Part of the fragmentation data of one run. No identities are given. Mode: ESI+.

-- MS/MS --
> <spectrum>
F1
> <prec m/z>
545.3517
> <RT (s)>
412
    545.3449: 100
    329.2073: 23
    286.1868: 19
    387.2490: 19
    243.1703: 16
    217.1230: 13
    303.1956: 12
    543.3358: 10
    287.1975: 9
    244.1756: 9
    379.2093: 9
    261.1850: 8
    320.1923: 8
    429.2622: 8
    311.2012: 8
    165.0868: 8
    297.1752: 8
    289.1740: 7
    302.1938: 7
    343.2181: 7
    149.0546: 7
    229.1366: 6
    392.2466: 6
    108.0839: 6
    207.0916: 6
    218.1162: 6
    222.0507: 6
    283.1458: 6
    345.2527: 6
    487.2996: 6
    275.1588: 6
    285.1790: 6
    315.2293: 6
    333.1675: 6
    341.2173: 6
    401.2321: 6

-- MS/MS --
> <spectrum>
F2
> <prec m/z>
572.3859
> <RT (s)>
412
    570.4592: 100
    101.0605: 77
    371.2297: 53
    553.4327: 50
    177.1137: 36
    555.4384: 32
    372.2227: 27
    534.3344: 27
    294.1346: 24
    511.4049: 24
    554.4331: 22
    310.2280: 21
    109.1003: 19
    321.2426: 19
    378.2729: 19
    528.0019: 19
    537.3503: 19
    93.0724: 18
    125.0939: 18
    141.1105: 18
    107.0879: 18
    205.2086: 18
    226.1699: 18
    267.1803: 18
    413.3754: 18
    121.0993: 17
    145.1061: 17
    285.1380: 17
    313.2513: 17
    421.3603: 17
    426.3149: 17
    429.2138: 17
    507.3351: 17
    99.0461: 16
    141.0869: 16
    291.1247: 16

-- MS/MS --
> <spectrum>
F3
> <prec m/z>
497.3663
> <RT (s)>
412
    497.3603: 100
    495.3443: 19
    177.0897: 8
    123.1148: 6
    223.1987: 5
    494.3277: 5
    245.1777: 5
    209.1174: 4
    233.1580: 4
    195.1948: 4
    210.1595: 4
    437.3415: 4
    109.0679: 4
    133.1123: 4
    147.1159: 4
    364.1960: 4
    131.0696: 4
    166.0769: 4
    247.1960: 4
    251.1282: 4
    262.1927: 4
    374.7508: 4
    396.1782: 4
    414.3114: 4
    425.3835: 4
    466.2256: 4
    120.9221: 3
    133.0846: 3
    161.1132: 3
    183.1025: 3
    264.2054: 3
    291.1959: 3
    301.1454: 3
    332.2101: 3
    357.1918: 3
    413.2558: 3

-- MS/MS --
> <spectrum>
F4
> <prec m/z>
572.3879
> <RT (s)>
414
    572.3798: 100
    570.4533: 29
    570.3633: 18
    553.4343: 17
    371.2274: 16
    213.0749: 11
    271.1696: 11
    321.2363: 11
    99.0441: 10
    324.2072: 10
    425.5067: 10
    135.0808: 9
    237.1323: 9
    268.1183: 9
    383.2115: 9
    419.2063: 9
    257.1565: 9
    305.1852: 9
    317.2110: 9
    117.0705: 9
    131.0878: 9
    136.0902: 9
    139.0493: 9
    139.0774: 9
    331.1385: 9
    536.3447: 9
    536.9849: 9
    548.4062: 9
    93.0667: 8
    141.1075: 8
    151.1161: 8
    183.1402: 8
    211.0858: 8
    343.2089: 8
    403.2097: 8
    538.3392: 8

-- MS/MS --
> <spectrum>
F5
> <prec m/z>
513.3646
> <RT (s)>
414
    511.3383: 100
    397.2689: 59
    455.3095: 44
    510.3221: 28
    177.0870: 27
    439.2791: 18
    399.2871: 17
    409.2605: 17
    456.3083: 17
    495.3496: 16
    163.1436: 15
    396.2653: 15
    375.7061: 14
    145.1133: 13
    216.1915: 13
    361.2301: 13
    398.2769: 13
    297.2766: 12
    457.3526: 12
    202.0906: 12
    370.2462: 12
    411.2740: 12
    201.0885: 11
    227.1653: 11
    278.1880: 11
    359.2184: 11
    368.2558: 11
    437.2960: 11
    453.3008: 11
    105.0628: 11
    215.1170: 11
    227.1997: 11
    261.1091: 11
    301.1110: 11
    482.3360: 11
    494.2949: 11

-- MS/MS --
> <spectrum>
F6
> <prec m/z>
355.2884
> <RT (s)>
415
    263.2366: 100
    353.2919: 77
    123.1191: 53
    337.2721: 51
    132.1050: 41
    228.1417: 36
    135.1176: 35
    149.1297: 35
    97.1048: 34
    163.1474: 34
    140.1463: 32
    253.2231: 32
    275.2050: 31
    323.1949: 31
    154.0138: 30
    195.1366: 30
    109.1053: 28
    217.1953: 28
    245.2275: 28
    107.0838: 27
    201.1590: 27
    281.2350: 27
    308.2912: 27
    141.1271: 26
    158.1043: 26
    165.1610: 26
    332.3154: 26
    313.3004: 24
    353.1982: 24
    267.1626: 23
    331.3020: 20
    331.2238: 19

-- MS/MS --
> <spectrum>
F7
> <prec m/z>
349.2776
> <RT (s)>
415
    331.2632: 100
    151.0973: 76
    349.2743: 55
    199.1311: 24
    205.1944: 22
    332.2658: 19
    347.2541: 19
    333.2955: 18
    191.1764: 16
    137.1280: 16
    225.1475: 15
    122.1033: 14
    207.1385: 14
    313.2493: 14
    123.1153: 13
    163.1468: 12
    107.0908: 12
    137.0945: 12
    101.0598: 11
    152.1033: 11
    219.1361: 11
    235.1691: 11
    149.1299: 11
    243.1738: 11
    173.1305: 10
    147.1163: 10
    119.0823: 10
    249.1889: 10
    135.1162: 10
    217.2000: 10
    275.1996: 9
    139.0751: 9
    163.1078: 9
    109.1005: 9
    167.1060: 8
    187.1437: 8

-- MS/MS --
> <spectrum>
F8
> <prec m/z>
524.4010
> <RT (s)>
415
    143.1063: 100
    125.0966: 67
    107.0862: 53
    443.3333: 41
    144.1111: 40
    121.1001: 31
    133.0992: 28
    228.1741: 28
    509.4053: 27
    327.2055: 25
    490.3581: 25
    471.3448: 23
    123.0808: 22
    127.1119: 22
    209.1545: 22
    189.1633: 21
    193.1600: 21
    109.0999: 20
    147.1155: 20
    489.3552: 20
    108.0892: 19
    244.1649: 18
    126.0959: 18
    245.1932: 18
    145.1017: 17
    210.1594: 17
    524.4007: 16
    101.0625: 15
    223.1333: 15
    228.1560: 15
    469.3032: 15
    127.0733: 15
    177.1628: 14
    191.1424: 14
    207.1363: 14
    151.1085: 14

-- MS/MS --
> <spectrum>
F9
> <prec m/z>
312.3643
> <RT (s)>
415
    312.3614: 100
    149.0629: 12
    193.0535: 9
    136.0460: 8
    109.0990: 8
    121.1014: 8
    165.1608: 7
    251.2037: 7
    289.0285: 7
    195.1753: 7
    210.0095: 7
    237.2223: 7
    97.9863: 7
    107.0898: 7
    127.9922: 7
    310.1753: 7
    183.1723: 6
    295.2352: 6
    296.3036: 6
    310.1333: 6
    310.3119: 6
    110.1022: 6
    127.1098: 6
    135.0553: 6
    185.1350: 6
    155.1071: 5
    145.1046: 5

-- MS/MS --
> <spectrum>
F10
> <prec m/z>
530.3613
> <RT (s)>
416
    387.2520: 100
    413.2668: 78
    217.1189: 50
    414.2709: 46
    453.2963: 46
    454.2991: 43
    371.2143: 43
    355.2223: 40
    527.3322: 40
    297.1822: 39
    397.2714: 38
    233.1191: 35
    313.2127: 35
    471.3055: 34
    455.3036: 34
    133.0985: 30
    245.1512: 28
    398.2706: 27
    528.3413: 26
    301.1782: 23
    329.2106: 23
    388.2599: 23
    399.2807: 22
    205.1287: 22
    281.2573: 22
    330.2091: 22
    371.2545: 21
    439.2823: 21
    162.0988: 19
    105.0688: 18
    295.2101: 18
    125.1272: 17
    285.1949: 17
    311.2012: 17
    327.2235: 17
    335.1798: 17

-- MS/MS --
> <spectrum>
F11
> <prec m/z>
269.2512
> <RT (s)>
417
    229.2168: 100
    247.2257: 30
    103.0730: 12
    211.2062: 10
    113.1352: 9
    111.1162: 8
    248.2301: 6
    117.0949: 6
    230.2169: 5
    267.1500: 5
    121.0976: 4
    165.0892: 4
    251.2491: 4

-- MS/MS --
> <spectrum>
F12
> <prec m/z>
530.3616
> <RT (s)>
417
    397.2708: 100
    413.2633: 66
    313.2155: 47
    387.2510: 44
    527.3336: 42
    398.2785: 39
    439.2804: 28
    453.2942: 25
    471.3049: 23
    329.2133: 22
    411.2807: 22
    455.2766: 21
    455.3213: 21
    528.3427: 20
    314.2180: 16
    388.2570: 16
    167.0723: 15
    527.3961: 15
    233.1414: 14
    345.2133: 14
    431.2748: 14
    287.1994: 13
    291.1889: 13
    370.2487: 13
    469.2906: 13
    265.1356: 13
    414.2645: 13
    427.2818: 13
    315.2274: 13
    371.2255: 13
    287.1556: 12
    440.2759: 12
    207.0982: 12
    355.2216: 12
    399.2881: 12
    497.3337: 12

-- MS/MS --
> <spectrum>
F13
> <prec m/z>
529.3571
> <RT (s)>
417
    397.2703: 100
    313.2157: 60
    527.3329: 49
    329.2086: 49
    398.2758: 38
    387.2518: 35
    399.2802: 29
    413.2647: 25
    371.2545: 25
    453.2964: 21
    439.2842: 20
    471.3065: 19
    327.2298: 18
    454.3016: 17
    455.3100: 17
    261.1465: 16
    327.2002: 16
    217.1193: 15
    427.2893: 15
    472.3128: 15
    287.2009: 14
    511.4105: 14
    301.1764: 13
    303.1913: 13
    330.2115: 13
    388.2552: 13
    355.2231: 13
    526.4286: 13
    319.1854: 13
    451.2850: 13
    512.3403: 13
    386.2346: 12
    123.1138: 12
    133.0839: 11
    225.1096: 11
    345.2011: 11

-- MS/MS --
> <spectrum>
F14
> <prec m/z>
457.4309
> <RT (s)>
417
    229.2153: 100
    211.2061: 84
    455.3116: 48
    109.1012: 19
    247.2286: 18
    230.2183: 14
    212.2096: 11
    95.0861: 10
    201.1623: 10
    231.2240: 10
    157.1058: 9
    189.1618: 8
    123.1190: 7
    175.1463: 7
    439.3526: 7
    121.0981: 7
    193.1915: 7
    243.1712: 7
    437.3352: 7
    111.1149: 7
    159.1132: 7
    416.2722: 6
    119.0869: 6
    141.1128: 6
    188.1487: 6
    251.1667: 6
    213.1647: 6
    423.3582: 6
    245.1479: 5
    137.1327: 5
    217.1453: 5
    423.2838: 5
    165.1295: 5
    352.3542: 5
    385.3002: 5
    439.2477: 5

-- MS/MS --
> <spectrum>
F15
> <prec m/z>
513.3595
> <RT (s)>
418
    513.3547: 100
    511.3392: 27
    397.2726: 14
    455.3098: 6
    429.3000: 4
    395.2545: 4
    371.2559: 3
    398.2783: 3
    277.1674: 2
    313.2573: 2
    399.2857: 2
    495.3523: 2
    267.1661: 2
    287.2009: 2
    331.2251: 2
    439.2756: 2
    342.2473: 2
    475.3817: 2
    138.0570: 2
    496.3532: 2
    128.1520: 2
    281.2441: 2
    456.3174: 2
    219.1038: 1
    311.2408: 1
    161.1410: 1
    274.2030: 1
    151.0671: 1
    156.1006: 1
    218.8714: 1
    245.1248: 1
    251.1975: 1
    262.1605: 1
    263.1497: 1
    359.3028: 1
    466.7193: 1

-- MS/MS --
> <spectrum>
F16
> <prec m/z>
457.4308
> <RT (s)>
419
    229.2164: 100
    211.2063: 89
    455.3152: 81
    230.2184: 45
    137.1320: 27
    123.1161: 22
    212.2129: 22
    149.1307: 19
    439.3544: 18
    247.2251: 17
    193.1915: 16
    119.0854: 15
    217.1987: 15
    127.1480: 15
    135.1158: 15
    437.3385: 15
    231.2179: 14
    191.1798: 14
    147.1182: 14
    248.2320: 13
    313.2065: 13
    111.1151: 13
    221.1497: 12
    213.1619: 12
    175.1474: 11
    353.2499: 11
    188.0479: 11
    203.1835: 11
    352.3596: 10
    177.1637: 10
    455.1889: 10
    133.1089: 9
    202.1084: 9
    211.1493: 9
    135.0484: 9
    304.0644: 9

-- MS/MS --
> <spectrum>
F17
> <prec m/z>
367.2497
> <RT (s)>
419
    365.1353: 100
    365.2679: 70
    303.1461: 56
    285.1350: 28
    339.1662: 19
    323.1558: 18
    321.1555: 17
    199.0233: 14
    305.1435: 11
    137.1019: 11
    319.1530: 11
    141.9952: 11
    176.9912: 11
    302.1571: 11
    329.2634: 11
    345.1694: 11
    346.1669: 11
    117.9585: 10
    191.0103: 10
    341.1678: 10
    143.0059: 10
    183.0730: 10
    201.0321: 10
    326.2113: 10
    365.2045: 10
    140.9783: 9
    148.9875: 9
    280.2010: 9
    301.1212: 9
    325.1959: 9
    356.2081: 9
    98.9590: 9
    132.9977: 9
    179.1373: 9
    344.1654: 9
    150.1400: 9

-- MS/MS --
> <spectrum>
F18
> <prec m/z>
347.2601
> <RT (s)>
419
    345.2400: 100
    347.2561: 84
    303.1834: 16
    305.2512: 10
    342.1986: 10
    149.1405: 7
    267.1624: 7
    113.0592: 7
    312.2308: 7
    313.2012: 7
    327.3146: 7
    179.1825: 6
    201.1251: 6
    213.1416: 6
    219.1863: 6
    246.2343: 6
    250.1871: 6
    329.2851: 6
    333.2837: 6
    171.1184: 6
    191.1770: 6
    193.1172: 6
    204.2017: 6
    146.1041: 6
    195.1810: 6
    97.0989: 5
    109.1053: 5
    145.0989: 5
    181.0529: 5
    309.2414: 5
    322.1555: 5
    345.1326: 5
    327.2495: 5
    201.1520: 4
    313.2590: 4
    344.2524: 4

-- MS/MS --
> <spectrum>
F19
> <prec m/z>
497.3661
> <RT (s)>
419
    497.3597: 100
    495.3432: 21
    303.1837: 4
    267.1607: 3
    380.2981: 3
    273.1752: 3
    371.4138: 3
    286.1730: 2
    95.0508: 2
    479.3462: 2
    130.0950: 2
    375.2090: 2
    149.1308: 2
    162.0988: 2
    304.1857: 2
    380.8101: 2
    383.2387: 2
    315.2337: 2
    442.4873: 2
    465.3633: 2
    105.0709: 2
    116.0724: 2
    123.1161: 2
    151.0427: 2
    155.1087: 2
    321.1929: 2
    372.2265: 2
    142.0687: 2
    161.1335: 2
    205.1574: 2
    207.1384: 2
    211.1666: 2
    236.0864: 2
    268.1627: 2
    285.1739: 2
    339.1785: 2

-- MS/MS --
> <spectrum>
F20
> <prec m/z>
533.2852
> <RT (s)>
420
    533.2781: 100
    433.1543: 57
    434.1588: 27
    530.3535: 13
    531.3699: 13
    477.2160: 13
    419.1538: 12
    303.1843: 10
    435.1580: 9
    447.1713: 8
    123.1138: 8
    267.1662: 8
    107.0858: 6
    405.1345: 6
    420.1502: 6
    497.3520: 5
    499.3642: 5
    406.1353: 5
    330.2150: 5
    421.1558: 5
    448.1733: 5
    475.1859: 5
    345.2431: 5
    517.3749: 5
    334.6824: 5
    369.2041: 5
    418.2785: 5
    437.1294: 4
    489.2148: 4
    161.0981: 4
    327.1958: 4
    121.1014: 4
    229.1977: 4
    485.3492: 4
    161.1385: 4
    354.7386: 4

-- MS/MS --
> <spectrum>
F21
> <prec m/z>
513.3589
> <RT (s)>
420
    513.3549: 100
    511.3356: 17
    397.2697: 12
    455.3062: 6
    261.1533: 4
    371.2582: 4
    233.1628: 4
    411.2756: 3
    456.3167: 3
    176.1165: 3
    301.1833: 3
    453.3112: 3
    395.2555: 3
    177.0905: 3
    313.2116: 3
    439.2885: 3
    244.1546: 2
    207.1126: 2
    181.1519: 2
    199.1843: 2
    292.2622: 2
    429.3248: 2
    267.1575: 2
    495.3526: 2
    121.1014: 2
    275.1652: 2
    340.2301: 2
    355.2158: 2
    409.2482: 2
    135.1139: 2
    193.0812: 2
    285.1780: 2
    315.1922: 2
    354.2445: 2
    366.1868: 2
    415.2791: 2

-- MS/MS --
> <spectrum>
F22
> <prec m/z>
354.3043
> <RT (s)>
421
    118.0848: 100
    121.1019: 84
    313.2996: 59
    239.1786: 55
    213.1589: 47
    263.2271: 47
    107.0878: 43
    147.0838: 43
    173.1242: 43
    304.1960: 43
    313.2749: 43
    207.0296: 41
    233.1779: 41
    255.2089: 41
    257.1723: 41
    286.2603: 41
    332.2680: 41
    111.0640: 39
    109.0968: 37
    117.0640: 37
    163.1130: 37
    165.0915: 37
    331.3037: 35
    335.2789: 25

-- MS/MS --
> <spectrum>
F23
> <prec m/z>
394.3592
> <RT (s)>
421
    377.3246: 100
    195.1224: 83
    145.1021: 44
    159.1168: 37
    378.3311: 36
    135.1160: 32
    161.1309: 30
    173.1300: 27
    117.0696: 25
    215.1840: 24
    109.1003: 23
    149.1331: 22
    167.1076: 22
    207.1712: 22
    133.0995: 21
    183.2101: 21
    203.1773: 21
    95.0483: 19
    147.1139: 19
    131.0892: 18
    191.1789: 18
    315.2643: 18
    157.0999: 17
    271.2612: 17
    128.0582: 16
    303.1828: 16
    151.1048: 15
    205.1601: 15
    125.0983: 14
    327.3145: 14
    392.3197: 14
    111.1172: 14
    155.0864: 14
    175.1437: 14
    299.2438: 14
    125.1371: 13

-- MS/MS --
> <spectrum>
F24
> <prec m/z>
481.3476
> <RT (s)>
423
    481.3441: 100
    121.0406: 15
    464.3216: 15
    479.3345: 8
    431.8003: 8
    463.3269: 7
    472.3284: 7
    291.1586: 7
    411.1206: 7
    191.1880: 7
    95.0857: 6
    147.0549: 6
    177.1180: 6
    212.0226: 6
    462.4085: 6
    207.0440: 6
    283.1807: 6
    213.1618: 6
    450.8741: 6
    155.1854: 6
    204.0568: 6
    211.0164: 6
    215.1403: 6
    289.1267: 6
    447.3097: 6
    125.9514: 5
    185.1176: 5
    187.1112: 5
    254.2253: 5
    281.1736: 5
    294.6974: 5
    421.3460: 5
    445.3818: 5
    479.2296: 5
    225.0414: 5
    297.0875: 5

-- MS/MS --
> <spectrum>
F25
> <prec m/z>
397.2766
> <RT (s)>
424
    397.2719: 100
    145.0989: 8
    303.2852: 7
    363.2973: 7
    317.1401: 6
    378.3254: 6
    171.0976: 6
    121.0621: 5
    380.3149: 5
    147.1147: 5
    203.1887: 5
    297.1599: 5
    273.1933: 5
    297.1873: 5
    95.0857: 5
    151.1136: 5
    361.2652: 5
    394.2416: 5
    187.1438: 5
    192.1514: 5
    287.2266: 5
    395.3450: 5
    195.0699: 4
    212.0632: 4
    271.2383: 4
    333.2655: 4
    123.1160: 4
    142.0544: 4
    157.1009: 4
    169.0829: 4
    175.1496: 4
    177.0889: 4
    205.1630: 4
    257.1660: 4
    262.2024: 4
    268.1106: 4

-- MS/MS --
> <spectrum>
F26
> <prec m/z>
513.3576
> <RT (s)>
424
    513.3541: 100
    511.3376: 18
    397.2713: 17
    439.2830: 7
    495.3370: 6
    398.2755: 5
    221.1125: 5
    481.3278: 4
    395.2492: 4
    455.3041: 3
    399.2738: 3
    475.3752: 2
    201.1268: 2
    197.1496: 2
    313.2170: 2
    355.2188: 2
    427.2801: 2
    116.0809: 2
    505.8227: 2
    289.1764: 2
    415.2817: 2
    163.0724: 2
    345.1989: 2
    361.2289: 2
    190.0872: 2
    495.3842: 2
    511.4184: 2
    182.1111: 2
    259.1747: 2
    308.1654: 2
    442.2781: 2
    143.1085: 1
    161.0931: 1
    191.0643: 1
    230.1640: 1
    271.1663: 1

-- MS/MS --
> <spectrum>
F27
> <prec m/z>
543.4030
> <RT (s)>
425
    543.4015: 100
    540.3926: 75
    534.8879: 66
    541.3947: 30
    121.0999: 26
    107.0878: 24
    541.3578: 23
    319.1931: 22
    387.2525: 22
    131.0901: 21
    535.3829: 21
    185.1366: 17
    257.7913: 17
    413.2628: 17
    143.1085: 17
    473.3315: 17
    177.1127: 16
    215.1461: 16
    245.1854: 16
    263.1626: 16
    329.2078: 16
    510.4950: 16
    516.9952: 16
    117.0920: 15
    123.0830: 15
    151.1219: 15
    494.8341: 15
    509.9897: 15
    540.4400: 15
    134.0729: 15
    217.1278: 15
    229.0253: 15
    262.1863: 15
    285.2788: 15
    291.2078: 15
    297.1873: 15

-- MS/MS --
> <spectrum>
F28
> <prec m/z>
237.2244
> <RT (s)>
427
    237.2211: 100
    219.2095: 47
    109.0990: 18
    135.1156: 16
    124.1174: 13
    141.1247: 12
    95.0837: 10
    149.1324: 10
    123.1173: 9
    200.1170: 9
    113.0972: 8
    121.0990: 8
    137.0963: 8
    111.0829: 7
    93.0667: 7
    140.0851: 7
    181.1680: 7
    107.0836: 7
    139.1126: 7
    157.0585: 7
    177.1642: 7
    215.9167: 7
    217.1454: 7
    110.1002: 6
    133.0826: 6
    151.1625: 6
    163.0750: 6
    195.0727: 6
    235.2135: 6
    163.1476: 6
    220.2174: 5
    91.0533: 5
    231.0896: 4

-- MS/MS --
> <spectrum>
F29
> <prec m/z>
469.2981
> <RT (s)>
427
    313.2155: 100
    427.2056: 44
    133.0871: 32
    453.3193: 32
    127.1099: 31
    435.3271: 26
    134.1074: 24
    467.3087: 23
    128.0801: 22
    115.0764: 21
    117.0705: 21
    139.0352: 21
    191.1660: 21
    195.1366: 21
    277.2072: 21
    432.3210: 21
    102.0704: 21
    119.0905: 21
    293.2215: 21
    319.2337: 21
    109.1011: 20
    123.0786: 20
    183.1187: 20
    253.2151: 20
    362.7141: 20
    416.3089: 20
    446.2382: 20
    177.1154: 19
    187.1493: 19
    191.1413: 19
    203.1887: 19
    223.1750: 19
    279.1969: 19
    311.1953: 19
    411.2497: 19
    431.1891: 19

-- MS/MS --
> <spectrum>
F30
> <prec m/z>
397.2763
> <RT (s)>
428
    395.3671: 100
    133.1008: 22
    145.1008: 22
    255.2107: 18
    105.0695: 15
    275.2734: 15
    141.1121: 12
    95.0881: 11
    119.0844: 11
    161.1309: 11
    131.0838: 10
    303.2895: 10
    143.0835: 9
    308.1375: 9
    395.2562: 9
    157.1009: 9
    159.1170: 9
    201.1627: 8
    312.2308: 8
    153.1674: 8
    227.1804: 8
    241.1977: 8
    91.0566: 8
    173.1007: 7
    183.1106: 7
    126.1357: 7
    195.1211: 7
    311.2390: 7
    98.0671: 6
    381.3068: 6
    98.9749: 6
    171.1158: 6
    273.2525: 6
    329.3201: 6
    103.0530: 6
    115.0559: 6

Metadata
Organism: Homo sapiens
MS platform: maXis
Material: skin swab
Data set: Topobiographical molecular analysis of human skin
